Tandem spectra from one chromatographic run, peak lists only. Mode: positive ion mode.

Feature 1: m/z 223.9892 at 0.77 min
93.0700 3
113.9638 43
121.0649 4
131.9743 33
141.9586 23
153.0095 3
155.9748 30
156.9829 8
159.9693 49
162.9940 10
165.0550 11
172.9781 4
177.9564 18
182.9025 16
190.9888 31
200.9579 7
200.9726 23
201.0610 14
201.0789 4
201.0975 3
218.9837 100
219.0717 4

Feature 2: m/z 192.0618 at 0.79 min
82.0137 4
86.9926 6
100.0243 19
105.0033 12
110.0087 8
118.0348 12
123.0138 4
128.0192 100
146.0298 43

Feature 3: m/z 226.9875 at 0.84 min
52.9404 4
55.0044 5
66.8952 4
72.8919 5
84.9599 21
88.0828 4
90.9768 51
104.0339 4
111.0807 5
152.1885 5
180.9601 6
180.9684 7
199.0452 16
204.0511 21
204.0783 6
208.9550 100
221.9821 10
222.0618 10

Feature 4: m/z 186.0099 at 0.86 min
84.9597 100
85.9631 18
102.9703 28
103.9737 4
120.9809 15
143.9969 7
145.0003 8
145.0095 7
145.0349 4
162.9938 23
163.0201 10
163.0452 9

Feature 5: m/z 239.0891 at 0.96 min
62.9820 7
104.9923 14
118.9719 8
137.0191 9
148.9827 9
164.9302 100
178.9933 3
180.8945 3
220.9570 4
239.0897 13

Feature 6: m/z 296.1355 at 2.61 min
52.9130 1
66.9978 1
96.0807 1
168.2066 1
169.8544 1
170.0514 1
173.0271 1
173.2234 1
236.1145 1
296.1354 100

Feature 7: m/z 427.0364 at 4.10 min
140.0709 2
168.0659 2
197.0560 3
198.0766 2
203.0793 2
212.0556 3
212.0793 2
213.0872 2
223.0718 2
223.1081 2
239.1031 3
241.1179 3
244.0817 3
251.1030 2
253.1192 2
257.0773 2
269.1134 49
271.1290 26
283.1289 3
285.1080 4
299.1237 6
300.1317 3
427.0364 100

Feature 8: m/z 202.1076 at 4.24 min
58.0656 6
60.0447 9
69.0336 17
82.0651 9
83.0492 9
84.0444 42
84.0807 6
86.0600 29
95.0493 6
96.0809 21
97.0648 56
98.0601 47
100.0757 34
107.0856 36
110.0603 18
111.0442 20
124.0759 42
125.0597 98
126.0550 35
128.0706 100
139.1120 6
140.0707 21
142.0863 79
156.1385 39
166.0863 32
170.1177 6
184.0973 27
202.1072 92

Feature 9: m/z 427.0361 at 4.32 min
203.0788 2
212.0554 4
213.0874 2
223.1078 4
239.1027 2
241.1185 2
244.0819 2
253.1181 4
254.0900 2
269.1134 51
271.1291 23
285.1084 4
299.1239 10
412.0125 2
427.0364 100

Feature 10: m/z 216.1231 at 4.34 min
56.0499 5
85.0647 6
97.0649 10
98.0601 88
100.0759 19
110.0601 8
112.0756 5
113.0598 46
113.8555 4
114.0914 6
124.0760 26
125.0597 45
140.0707 90
142.0502 5
142.0863 41
151.9377 19
156.1023 51
157.0860 6
166.0866 29
170.0815 23
172.0969 18
174.0491 4
184.0967 39
198.0767 25
198.1132 5
198.1493 6
205.1865 5
216.1236 100

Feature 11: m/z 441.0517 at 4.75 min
140.0710 2
211.0714 3
223.1078 5
226.0710 4
227.1027 3
237.0878 3
237.1239 2
239.1030 2
240.0869 1
251.1029 2
253.1184 3
255.1347 1
258.0976 2
267.1343 2
268.1058 2
271.0919 3
283.1290 45
285.1446 27
297.1444 2
299.1240 5
313.1395 9
314.1464 3
441.0520 100

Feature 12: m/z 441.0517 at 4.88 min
105.9456 2
186.0766 2
223.1080 3
226.0712 3
237.0880 2
241.1189 2
251.1026 2
253.1180 3
265.1186 2
267.1344 2
283.1289 53
285.1444 28
299.1240 7
313.1398 9
314.1468 2
342.8210 2
423.1396 3
423.7825 2
441.0520 100

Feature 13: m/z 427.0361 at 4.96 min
140.0705 2
166.0500 2
197.0558 1
237.0885 2
239.1025 2
240.1105 1
241.1189 2
244.0820 6
250.7582 1
253.1192 2
257.0777 2
269.1133 45
271.1290 22
283.1288 2
285.1089 2
299.1238 8
300.1315 2
409.1234 2
410.1100 1
427.0363 100

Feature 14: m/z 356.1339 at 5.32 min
84.0809 18
95.0490 16
101.0598 16
102.0915 56
137.0597 12
190.0862 13
220.0970 17
232.0968 22
233.0810 36
238.1087 13
248.1288 21
274.1063 13
278.1021 39
282.1323 12
292.1183 59
292.1552 12
293.1013 17
296.1125 14
303.1213 14
310.1292 56
320.0775 13
320.1131 33
320.1494 13
321.0974 12
324.1072 18
338.1230 86
338.1583 19
356.1320 100

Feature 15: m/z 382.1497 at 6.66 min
102.0550 38
109.0649 13
203.1070 14
229.1220 18
258.1115 16
276.1226 33
286.1066 15
290.1028 16
301.1068 13
301.1433 18
304.1186 34
318.1323 24
319.1175 18
322.1283 34
329.1026 14
332.1136 41
336.1446 42
346.2216 13
347.1127 40
347.1487 16
350.1230 71
350.1609 17
364.1027 30
364.1385 90
364.1758 13
365.1229 17
365.1597 35
382.1472 100

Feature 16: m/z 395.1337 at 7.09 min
157.1012 36
191.0707 36
215.1067 56
229.0861 40
229.1227 37
231.1017 36
243.1021 45
243.1389 39
247.0970 39
253.1226 34
257.0812 35
271.0962 73
271.1327 34
289.1073 38
289.1438 42
299.0916 38
313.1440 35
317.1019 50
317.1385 36
331.1177 52
331.1539 53
335.1132 45
349.1268 54
359.1125 39
359.1497 44
377.1220 88
377.1569 53
395.1296 100

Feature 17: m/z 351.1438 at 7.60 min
157.1016 29
173.0965 41
185.0963 42
187.0754 28
187.1120 26
189.0915 35
199.0758 31
201.0914 36
203.1065 41
213.0909 39
217.0866 33
227.1072 48
229.1231 29
231.1013 53
241.1227 34
245.1177 64
255.1014 31
259.0965 30
259.1324 40
273.1117 65
287.1283 52
291.1213 47
305.1385 65
315.1228 48
315.1594 31
319.1165 33
333.1315 54
351.1407 100

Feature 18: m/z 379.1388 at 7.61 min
109.0650 32
171.1170 29
173.0963 30
187.1117 43
189.0914 29
213.0909 50
213.1275 34
215.1070 45
229.1228 33
231.1021 35
241.1222 39
245.1174 46
255.1018 42
255.1384 33
259.0969 36
269.1177 31
287.1279 46
301.1068 48
301.1427 51
315.1220 57
315.1585 45
319.1174 40
329.1020 33
333.1328 53
343.1547 49
361.1271 71
361.1634 45
379.1353 100

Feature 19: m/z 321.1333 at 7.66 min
109.0650 21
147.0806 21
157.1014 26
159.0805 26
173.0962 33
175.1119 19
187.0755 25
187.1116 27
189.0912 22
201.0911 43
203.1068 18
205.1226 20
215.0703 24
215.1064 44
219.1017 24
229.0862 32
229.1226 25
233.1172 20
243.1017 39
247.0965 19
257.1170 35
261.1122 41
275.1281 47
285.1119 18
285.1487 21
303.1222 43
303.1589 32
321.1297 100

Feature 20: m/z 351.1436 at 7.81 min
131.0855 28
143.0856 32
171.1171 29
185.0963 38
185.1325 28
189.0910 32
191.1069 29
199.1121 32
203.1065 35
215.1070 28
217.1222 35
227.1069 34
231.1017 46
241.1222 40
245.1173 61
255.1012 39
259.0959 37
259.1329 32
273.1119 45
283.1082 60
287.1277 47
291.1205 46
305.1381 80
319.0834 58
319.1289 30
333.1306 46
333.1675 45
351.1400 100

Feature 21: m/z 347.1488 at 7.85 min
107.0855 19
145.1014 19
157.1013 22
171.0805 22
171.1169 20
183.1171 18
185.0962 25
201.0913 20
203.1071 21
213.0910 23
213.1277 29
215.1071 18
227.1066 39
229.1228 22
241.0860 23
241.1224 42
245.1176 19
255.1017 20
255.1381 26
259.1325 31
273.1123 21
283.1328 27
287.0918 20
287.1272 34
301.1072 26
301.1432 48
329.1370 35
347.1467 100

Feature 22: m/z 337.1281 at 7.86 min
119.0857 27
143.0856 28
157.1012 33
161.0959 34
173.0963 45
185.0964 31
187.1120 43
189.0912 45
203.0700 34
203.1066 38
213.0912 27
217.0861 55
217.1224 39
231.1019 48
231.1382 28
245.1172 48
259.0972 43
259.1334 29
273.1484 33
277.1072 49
277.1439 28
291.1228 55
291.1591 29
301.1437 34
305.1021 31
319.1176 59
319.1535 47
337.1260 100

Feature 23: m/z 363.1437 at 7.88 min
83.0492 25
183.1172 27
187.1124 27
197.0963 27
201.0912 24
211.1122 25
215.1068 43
229.1227 44
239.1068 33
243.1018 34
243.1385 27
253.1227 24
255.1386 27
257.1178 47
271.1331 42
275.1281 25
285.1115 36
285.1486 23
289.1077 25
299.1282 48
299.1646 34
303.1224 47
317.1379 39
327.1233 24
327.1591 25
345.1328 55
345.1678 39
363.1410 100

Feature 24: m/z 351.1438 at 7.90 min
145.1013 31
157.1014 32
161.0964 30
171.0806 35
173.0964 36
185.0960 43
189.0915 30
199.1124 39
201.0912 37
203.1068 49
213.0912 38
213.1279 34
217.1227 32
227.1068 65
229.1227 30
231.1017 68
245.1176 66
259.0964 52
259.1333 30
273.1118 71
287.1278 58
291.1226 49
305.1388 55
315.1588 32
319.1163 31
333.1317 60
333.1700 37
351.1405 100

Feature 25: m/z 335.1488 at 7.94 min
145.1014 20
147.0807 20
157.1014 25
159.1170 19
161.0964 21
171.1170 27
173.0961 28
175.0756 23
185.0966 21
187.0757 22
187.1119 27
197.0964 22
201.0914 19
201.1275 27
215.1069 35
229.1224 38
243.1018 24
243.1380 29
257.1175 32
261.1122 24
271.1333 43
275.0919 32
275.1280 43
289.1071 25
289.1431 43
299.1281 22
317.1373 52
335.1465 100

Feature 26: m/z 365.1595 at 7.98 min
171.0804 36
173.0959 45
185.0964 35
199.1120 45
201.0914 38
203.1074 53
215.1071 39
217.0861 47
227.1067 73
231.1016 48
241.1229 60
245.1176 64
255.1017 38
259.0967 59
259.1329 52
269.1176 41
273.1116 47
273.1488 44
287.0911 37
287.1277 83
301.1437 65
305.1371 62
319.1175 34
319.1532 50
329.1390 46
347.1122 41
347.1479 81
365.1561 100

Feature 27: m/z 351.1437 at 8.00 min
105.0699 32
119.0857 31
145.1014 57
157.1014 36
171.1171 30
173.0963 34
175.0756 30
175.1120 30
199.1119 40
201.0915 37
203.1071 42
213.0911 32
217.0861 48
217.1225 36
227.1069 52
231.1017 33
245.1174 68
259.0964 33
259.1336 30
273.1120 59
287.1281 58
291.1227 43
305.1380 59
315.1227 30
319.1170 34
333.1328 80
333.1697 52
351.1407 100

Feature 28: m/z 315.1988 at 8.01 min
81.0699 17
93.0699 10
95.0856 20
97.1013 16
105.0700 12
107.0856 12
109.0648 14
109.1013 14
111.0442 13
119.0855 17
130.0865 10
143.0163 12
149.0966 11
151.0755 11
171.1172 12
189.1642 11
205.0863 11
209.1330 11
213.0916 11
227.1071 15
241.1225 10
254.2115 15
255.1020 15
255.1382 14
269.1170 13
269.1542 15
297.1484 13
315.1983 100

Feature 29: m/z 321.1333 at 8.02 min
133.1013 20
145.1015 20
157.1015 22
159.0804 38
159.1169 22
171.1169 21
173.0963 41
173.1327 22
175.0756 20
187.1118 23
201.0909 40
215.1067 46
219.1019 26
229.0862 25
229.1222 27
233.1172 31
243.1012 28
243.1382 22
247.0966 23
257.1169 37
257.1539 34
261.0758 19
261.1125 46
275.1278 47
275.1642 19
303.1216 32
303.1588 34
321.1313 100

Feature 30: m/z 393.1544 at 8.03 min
83.0491 25
157.1012 26
189.0913 26
203.1066 26
213.0911 28
227.1064 47
231.1013 24
241.0859 30
241.1223 25
245.1173 26
255.1019 36
255.1381 28
259.1334 25
269.1176 38
269.1544 23
273.1123 30
283.1336 25
287.1277 41
301.1071 27
301.1425 47
315.1220 44
329.1382 51
333.1313 37
343.1174 42
347.1489 35
357.1688 34
375.1432 64
393.1519 100

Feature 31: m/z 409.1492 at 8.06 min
119.0857 50
183.1171 53
201.1278 50
215.1074 70
227.1071 58
229.1227 52
239.1069 53
243.1014 91
257.0810 52
271.0966 88
285.1121 63
285.1489 60
289.1432 50
299.0915 52
299.1287 50
303.1235 74
313.1434 72
317.1389 59
331.1183 78
331.1543 54
345.1336 72
345.1703 52
349.1281 68
359.1132 57
363.1438 71
391.1369 82
391.1755 54
409.1458 100

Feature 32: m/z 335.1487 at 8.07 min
109.0649 19
145.1015 19
157.1014 25
173.0963 41
185.1330 20
187.1118 29
201.0909 30
201.1273 26
211.1121 23
215.1067 39
229.0861 31
229.1228 51
243.1018 30
243.1383 30
247.1330 22
257.0809 20
257.1172 49
261.1128 18
271.1335 32
275.0910 22
275.1280 48
289.1075 23
289.1431 44
299.1279 22
303.1230 22
303.8982 26
317.1378 51
335.1469 100

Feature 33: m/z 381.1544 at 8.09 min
159.0808 33
173.0963 50
187.0756 36
187.1122 37
189.0913 37
199.1121 37
201.0907 47
215.1065 62
219.1018 36
229.1225 54
231.1021 36
243.1018 72
247.0967 38
257.1175 61
261.1125 35
275.1276 53
285.1125 55
289.1067 49
289.1443 34
303.1230 100
317.1379 50
321.1334 35
331.1183 39
335.1487 53
345.1337 43
349.1282 42
363.1433 66
381.1516 85

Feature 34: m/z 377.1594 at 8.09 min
173.0961 26
185.0961 26
187.1122 30
203.1070 28
211.1117 39
215.1069 29
225.1280 32
227.1067 37
229.1223 44
239.1070 36
243.1018 35
243.1382 34
253.1226 32
257.1173 40
271.0968 36
271.1326 69
281.1173 28
285.1115 47
285.1487 37
299.1277 49
303.1595 27
313.1431 53
317.1021 32
317.1376 49
327.1234 31
331.1540 68
359.1491 78
377.1563 100

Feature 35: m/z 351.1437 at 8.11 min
131.0858 22
157.1012 29
159.1170 24
185.0962 30
187.1121 22
189.0912 27
199.1125 24
203.1069 30
213.0909 29
215.1071 22
217.0863 26
217.1224 31
227.1063 32
231.1019 34
241.1227 22
245.1173 44
255.1017 23
259.0971 30
259.1336 23
273.1122 48
287.1279 23
287.1646 24
291.1218 42
305.1378 38
319.1180 23
333.1321 46
333.1672 26
351.1417 100

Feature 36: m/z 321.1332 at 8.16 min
119.0856 16
145.1014 29
157.1013 18
159.0806 22
159.1169 21
173.0965 35
175.1119 17
177.0913 18
187.1116 25
199.1122 16
201.0910 27
201.1276 22
215.1069 50
215.1434 20
229.0862 23
229.0975 22
229.1223 32
243.1019 38
243.1382 24
247.1086 30
257.1173 26
261.1122 39
275.1282 33
289.1062 19
289.1193 20
303.1227 36
303.1588 27
321.1310 100

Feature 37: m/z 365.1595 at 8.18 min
119.0856 32
145.1015 28
157.1015 35
173.0964 31
185.0962 36
199.1118 41
201.0913 28
203.1067 40
217.0860 27
217.1229 36
227.1072 53
231.1021 36
241.1221 44
245.1173 43
259.0966 46
259.1337 49
269.1179 33
273.1126 29
287.0918 30
287.1278 65
301.1438 60
305.1026 30
305.1382 43
315.1234 30
319.1536 39
329.1388 40
347.1482 92
365.1558 100

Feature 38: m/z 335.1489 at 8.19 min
145.1013 25
157.1012 30
159.0807 26
173.0961 36
183.1172 23
185.0959 30
187.0755 28
187.1115 31
197.0962 24
201.0916 36
215.0707 24
215.1068 46
229.0856 29
229.1226 56
243.1020 25
243.1389 29
247.0967 24
247.1329 25
257.0814 26
257.1173 49
261.1125 24
271.1331 46
275.0917 22
275.1281 44
289.1079 31
289.1432 63
317.1376 56
335.1461 100

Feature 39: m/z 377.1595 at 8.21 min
109.0651 21
119.0857 22
145.1014 20
169.1016 23
183.1173 24
185.0964 21
197.0966 23
199.1124 28
211.1121 29
215.1071 25
229.1226 21
239.1070 29
243.1009 33
243.1388 24
253.1230 34
257.1180 22
267.1385 23
271.0965 25
271.1332 28
285.1123 23
285.1487 24
299.1278 46
313.1434 46
317.1390 32
331.1544 59
359.1122 21
359.1481 48
377.1570 100

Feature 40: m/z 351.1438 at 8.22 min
109.0649 29
157.1011 43
159.0808 29
159.1172 29
173.0961 38
185.0965 35
189.0913 33
199.1118 37
203.1067 49
213.0912 46
217.1229 29
227.1068 48
231.1018 56
231.1385 37
241.1222 34
245.0927 31
245.1176 67
255.1016 28
259.1331 42
273.1121 44
287.1279 55
287.1645 29
291.1221 42
305.1385 63
319.1157 39
333.1331 63
333.1692 31
351.1407 100

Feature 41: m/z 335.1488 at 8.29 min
109.0650 21
145.1015 23
157.1016 32
159.1172 21
173.0961 30
187.0755 22
201.0916 25
201.1272 28
211.1122 24
215.1068 37
225.1279 23
229.0864 22
229.1224 48
233.1174 23
243.1019 27
243.1384 24
247.0970 22
257.0811 22
257.1170 39
261.1127 22
271.1332 29
275.1278 46
289.1077 21
289.1436 46
299.1284 22
303.1231 21
317.1381 50
335.1464 100

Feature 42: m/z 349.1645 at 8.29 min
157.1015 31
163.0756 25
171.1170 25
173.0964 25
175.1121 27
187.1122 30
199.1121 28
201.0911 31
203.1072 27
215.1068 42
229.0861 40
229.1220 38
243.1020 38
243.1382 29
257.1174 34
257.1543 26
261.1125 26
271.1333 37
275.1288 31
285.1483 33
289.1063 44
289.1441 29
303.1230 37
303.1591 46
313.1439 28
331.1180 28
331.1536 56
349.1619 100

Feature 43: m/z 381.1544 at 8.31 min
95.0492 36
109.0649 39
119.0857 36
171.1170 42
173.0963 42
187.0757 37
201.0908 58
213.1279 38
215.1070 54
229.1227 55
233.1173 37
243.1016 72
243.1378 38
257.1174 73
261.1119 51
271.1330 46
275.1278 42
285.1125 65
289.1067 48
303.1227 67
317.1386 51
321.1335 47
331.1175 53
335.1491 48
345.1340 54
349.1268 62
363.1428 70
381.1512 100

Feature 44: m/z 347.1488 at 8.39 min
105.0699 19
107.0857 18
119.0858 18
157.1013 31
163.0756 19
171.1171 21
185.0965 23
197.1330 19
199.1123 29
213.0908 36
213.1276 30
223.1122 18
227.1065 32
227.1435 31
241.1224 39
255.1015 28
255.1382 32
259.1337 27
269.1176 31
273.1488 19
283.1327 20
287.1277 46
287.1642 20
301.1435 51
301.1802 22
329.1381 54
329.1744 24
347.1468 100

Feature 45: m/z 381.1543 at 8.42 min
59.0495 46
131.0704 40
173.0966 50
185.0962 50
187.1120 47
199.1120 43
201.0914 38
215.1062 52
229.1226 56
233.1173 44
243.1021 45
247.0969 43
257.1170 64
261.1125 55
271.0969 49
275.1283 70
285.1127 45
289.1070 70
289.1428 50
303.1222 100
317.1381 63
321.1327 69
331.1181 52
335.1476 51
349.1263 58
363.1450 69
363.1802 46
381.1516 99

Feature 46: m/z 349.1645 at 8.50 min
143.0855 25
157.1014 28
159.0806 26
171.1169 29
173.0962 29
187.1117 27
197.1325 25
201.0911 32
201.1276 27
211.1115 31
215.1069 28
225.1274 32
229.1227 48
243.1015 42
243.1379 35
257.1168 33
257.1536 31
271.0960 30
271.1327 51
285.1481 40
289.1061 32
289.1431 47
303.1224 33
303.1589 46
313.1439 30
331.1172 26
331.1510 52
349.1621 100

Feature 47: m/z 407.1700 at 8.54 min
95.0492 30
123.0807 29
165.0913 24
185.0959 26
213.0916 28
213.1280 33
215.1070 32
217.0863 26
227.1065 45
241.0859 30
241.1227 32
255.1023 26
255.1387 32
257.1180 26
269.1174 43
273.1123 26
283.1334 43
287.1273 42
301.1439 28
311.1282 42
315.1227 37
325.1444 26
329.1378 60
343.1540 47
361.1645 34
375.1448 29
389.1598 37
407.1676 100

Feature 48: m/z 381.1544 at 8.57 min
109.0648 37
119.0857 35
157.1016 34
163.0756 31
173.0964 44
175.0757 36
187.1120 32
215.1070 49
217.1228 35
229.1226 41
239.1067 35
243.1379 34
257.1177 61
261.1126 35
271.0972 36
275.0916 35
275.1284 48
285.1122 47
289.1073 42
289.1433 33
303.1222 100
307.1181 35
317.1377 46
321.1327 51
331.1178 49
349.1266 43
363.1424 43
381.1518 60

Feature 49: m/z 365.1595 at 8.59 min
133.1014 26
147.0808 28
157.1012 36
161.0964 27
171.1171 32
187.1119 33
217.0864 30
217.1226 37
227.1069 35
231.1018 43
231.1386 27
241.1227 39
243.1382 30
245.1175 33
259.0970 27
259.1331 50
269.1179 32
273.1123 30
273.1481 36
287.1277 74
301.1438 54
305.1024 26
305.1384 59
315.1224 35
319.1541 52
333.1317 35
347.1488 68
365.1574 100

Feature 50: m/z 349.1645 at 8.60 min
157.1013 31
159.1169 25
171.1170 27
173.0963 30
175.1120 24
183.1171 21
185.0964 22
197.0966 21
199.1116 28
201.0914 20
201.1277 20
215.1069 31
229.0862 28
229.1224 34
243.1015 36
243.1379 36
257.1175 26
271.0964 20
271.1327 39
285.1487 40
289.1061 30
289.1429 41
303.1228 20
303.1591 56
313.1432 26
317.1385 28
331.1530 67
349.1625 100

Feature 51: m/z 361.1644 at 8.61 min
105.0700 20
157.1013 20
159.0805 18
161.0965 19
171.1171 25
173.0961 20
183.1170 24
199.1120 21
213.0912 23
213.1277 21
227.1063 32
229.1228 23
241.1222 41
255.1018 31
255.1381 35
269.1176 30
269.1541 28
273.1123 27
283.1331 30
287.1275 21
297.1488 26
301.1071 23
301.1436 47
311.1287 23
315.1226 19
315.1596 46
343.1535 58
361.1615 100

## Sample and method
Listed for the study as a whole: Synechococcus, environmental samples
MS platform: Q Exactive
Preparation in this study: Positive mode LC-MS/MS on a Q Exactive; marine dissolved organic matter and algal extracts.
Sample: method: positive mode MS/MS, Q Exactive
Data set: DOM Interlab-LCMS 2021 - lab22
MassIVE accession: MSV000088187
